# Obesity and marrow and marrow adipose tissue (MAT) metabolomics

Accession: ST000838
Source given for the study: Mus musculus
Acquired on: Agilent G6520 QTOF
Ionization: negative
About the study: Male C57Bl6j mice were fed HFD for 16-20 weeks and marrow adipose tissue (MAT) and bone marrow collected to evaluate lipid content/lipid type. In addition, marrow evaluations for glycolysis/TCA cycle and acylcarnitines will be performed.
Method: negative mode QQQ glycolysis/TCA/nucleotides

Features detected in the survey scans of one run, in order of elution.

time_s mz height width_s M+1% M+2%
892 412.825 3.5e2 4 - -
893 329.094 6.7e2 19 - -
893 176.046 6.2e2 52 - -
893 388.131 5.3e2 16 - -
893 532.310 4.9e2 40 - -
893 350.871 4.0e2 20 - -
893 259.923 3.6e2 14 - -
893 420.216 3.0e2 7 - -
894 490.280 7.7e2 32 - -
894 446.233 5.4e2 5 - -
894 313.902 4.2e2 7 - -
894 430.838 3.6e2 25 - -
895 350.865 4.5e2 25 - -
896 729.369 3.2e2 21 - -
896 464.264 3.1e2 12 - -
897 293.894 7.6e2 25 - -
897 341.033 5.7e2 69 - -
897 499.280 5.2e2 17 - -
897 174.839 4.9e2 79 - -
897 317.092 4.8e2 16 - -
897 130.084 4.1e2 8 - -
897 389.126 3.4e2 9 - -
897 338.898 3.2e2 11 - -
898 517.274 7.6e2 9 42 52
898 490.285 6.1e2 21 - -
898 289.100 4.0e2 6 - -
899 253.218 6.4e2 21 - -
899 358.159 5.1e2 11 - -
900 665.331 3.8e2 12 - -
900 195.906 3.6e2 6 - -
901 209.936 8.9e2 74 - -
901 504.293 7.3e2 10 - -
901 486.252 7.2e2 95 - -
901 201.802 7.0e2 24 - -
901 119.033 5.5e2 7 - -
902 250.980 8.7e2 14 - -
902 352.862 7.0e2 13 - -
902 136.892 6.8e2 13 - -
902 449.291 4.4e2 7 - -
902 282.251 3.8e2 13 - -
